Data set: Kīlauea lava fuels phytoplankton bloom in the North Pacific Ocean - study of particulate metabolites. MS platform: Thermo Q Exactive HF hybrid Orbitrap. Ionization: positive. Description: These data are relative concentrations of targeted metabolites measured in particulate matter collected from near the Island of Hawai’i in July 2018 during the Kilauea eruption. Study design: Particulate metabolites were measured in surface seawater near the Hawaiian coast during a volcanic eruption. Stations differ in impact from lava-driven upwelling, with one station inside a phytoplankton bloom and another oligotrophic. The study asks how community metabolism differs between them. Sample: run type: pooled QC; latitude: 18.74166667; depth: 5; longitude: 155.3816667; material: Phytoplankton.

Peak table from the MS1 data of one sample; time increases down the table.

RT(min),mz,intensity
10.10,111.0204,3.9e5
10.10,108.0232,5.6e4
10.11,111.0206,4.7e5
10.11,209.0767,8.4e4
10.11,251.2006,8.0e4
10.12,269.2112,3.8e5
10.12,156.9906,1.5e5
10.12,95.0496,1.4e5
10.12,155.1066,1.3e5
10.12,94.5462,1.1e5
10.12,223.2057,1.1e5
10.12,122.5385,4.3e4
10.12,200.9912,3.5e4
10.12,218.1571,3.6e4
10.12,112.0374,3.5e4
10.14,222.6278,5.7e4
10.14,268.8813,5.7e4
10.15,111.0209,4.1e5
10.15,349.2737,4.5e4
10.16,188.5634,1.6e5
10.16,94.5464,1.1e5
10.16,102.0917,8.2e4
10.16,209.0767,7.5e4
10.17,113.5176,3.2e4
10.17,214.9862,5.0e4
10.17,144.9946,4.2e4
10.17,274.0896,3.2e4
10.18,183.9882,3.1e4
10.18,122.5383,4.9e4
10.18,342.1916,3.4e4
10.19,111.5222,5.5e4
10.19,258.2792,2.2e5
10.20,183.9882,3.2e4
10.20,289.2162,4.0e4
10.21,325.2374,4.2e5
10.21,307.2268,1.6e5
10.21,370.2952,5.2e4
10.22,156.9840,6.4e5
10.22,95.0496,1.3e5
10.22,347.2193,4.4e4
10.23,147.0308,4.9e5
10.23,111.0206,4.1e5
10.24,188.5634,1.7e5
10.24,219.6069,6.2e4
10.24,221.1172,3.6e5
10.24,147.0440,1.7e5
10.24,156.9906,1.4e5
10.24,102.0273,7.9e4
10.24,259.1692,7.5e4
10.24,258.2427,5.9e4
10.24,203.1066,5.3e4
10.24,196.5497,3.9e4
10.25,165.0547,1.1e5
10.25,102.0409,8.9e4
10.25,240.1202,4.8e4
10.25,102.0917,8.1e4
10.25,144.9939,4.8e4
10.25,139.0283,3.8e4
10.25,200.9912,3.4e4
10.26,111.0205,4.2e5
10.26,222.6286,5.3e4
10.26,306.2475,4.4e4
10.27,94.5463,1.1e5
10.27,301.2163,5.4e4
10.28,95.0496,1.3e5
10.28,102.0276,8.6e4
10.28,183.9882,3.6e4
10.28,111.5217,4.4e4
10.29,95.5460,3.2e4
10.29,399.2507,8.1e4
10.29,102.0916,7.7e4
10.30,156.9906,1.5e5
10.30,111.5218,4.1e4
10.31,322.2952,5.1e4
10.31,103.9559,2.4e5
10.31,102.0916,7.4e4
10.32,188.5633,1.6e5
10.32,305.2686,6.2e4
10.33,307.2267,7.6e4
10.33,122.5561,5.9e4
10.33,144.9938,4.7e4
10.33,327.2505,4.1e4
10.33,261.2424,4.3e4
10.35,163.0753,8.4e4
10.35,222.6278,5.7e4
10.36,102.0274,8.7e4
10.36,139.0066,3.5e4
10.36,214.0695,3.1e4
10.37,131.0351,4.7e4
10.37,111.5220,4.3e4
10.37,188.5634,1.5e5
10.37,95.0496,1.1e5
10.37,301.2162,5.0e4
10.37,306.2476,3.4e4
10.38,218.1571,3.8e4
10.39,293.1747,1.0e5
10.39,183.9881,3.4e4
10.40,94.5461,1.1e5
10.40,102.0917,9.5e4
10.40,222.6277,5.7e4
10.40,271.2268,1.1e5
10.41,188.5634,1.4e5
10.41,95.0496,1.0e5
10.41,122.5569,5.8e4
10.41,144.9947,4.8e4
10.41,111.5219,3.7e4
10.41,139.0292,3.6e4
10.42,111.0206,4.3e5
10.43,95.0496,1.2e5
10.44,123.5506,1.1e5
10.44,102.0917,8.5e4
10.44,300.2897,3.5e4
10.44,209.5730,3.1e4
10.45,130.5218,1.1e5
10.45,102.0275,9.2e4
10.45,219.1744,5.0e4
10.46,188.5633,1.7e5
10.46,249.1849,2.6e5
10.48,242.2842,1.5e5
10.48,131.0350,4.1e4
10.49,197.0202,6.3e4
10.49,111.5221,4.5e4
10.49,200.9908,3.5e4
10.49,163.0013,3.4e4
10.49,219.1148,3.2e4
10.50,321.2425,2.6e5
10.50,209.0767,8.4e4
10.50,122.5570,4.3e4
10.50,337.8568,4.0e4
10.50,101.7688,3.4e4
10.50,235.1693,6.2e5
10.50,156.9906,1.5e5
10.50,144.9681,4.1e4
10.51,188.5634,1.4e5
10.52,94.5462,1.0e5
10.52,316.3211,3.3e4
10.53,102.0917,8.6e4
10.53,169.0088,5.4e4
10.55,317.2113,6.3e4
10.55,146.5186,3.7e4
10.55,222.6292,4.8e4
10.56,102.0916,7.6e4
10.56,95.0496,1.1e5
10.56,232.6072,5.5e4
10.56,101.7688,3.2e4
10.57,327.0780,4.2e5
10.57,214.9862,5.4e4
10.57,326.1966,1.0e5
10.58,131.0350,3.5e4
10.59,102.0274,8.3e4
10.59,139.0068,3.6e4
10.61,94.5462,1.1e5
10.61,124.0413,6.2e4
10.62,124.5437,4.2e5
10.62,321.2425,1.8e5
10.62,188.5634,1.5e5
10.62,299.3057,5.7e4
10.62,156.9906,1.3e5
10.63,95.0496,1.1e5
10.63,94.5463,1.2e5
10.63,102.0917,8.3e4
10.63,111.0920,3.2e4
10.65,122.5563,5.0e4
10.65,144.9935,4.8e4
10.66,222.6291,4.7e4
10.66,131.0351,4.2e4
10.67,343.1540,2.4e5
10.67,365.1360,1.8e5
10.67,95.0496,1.3e5
10.67,122.5385,5.6e4
10.67,144.9709,5.2e4
10.67,209.5729,4.2e4
10.67,139.0073,3.4e4
10.68,163.0753,4.9e5
10.68,279.1591,3.1e5
10.68,105.0339,9.4e4
10.68,209.0767,8.9e4
10.68,360.1805,1.6e5
10.68,156.9906,1.5e5
10.68,102.0917,8.0e4
10.68,388.2118,7.5e4
10.69,183.9885,3.5e4
10.70,222.6273,5.7e4
10.71,277.1799,9.1e4
10.72,150.0266,3.4e4
10.72,205.0860,3.3e4
10.73,190.0499,8.6e4
10.73,200.9909,3.8e4
10.74,156.9906,1.5e5
10.74,188.5634,1.7e5
10.74,124.0413,5.4e4
10.75,475.2974,6.9e4
10.75,336.3108,3.9e4
10.76,102.0917,8.6e4
10.76,111.5222,4.4e4
10.77,143.5621,4.3e4
10.77,103.0344,4.2e4
10.77,273.1849,3.3e4
10.77,326.8400,1.2e5
10.78,188.5634,1.7e5
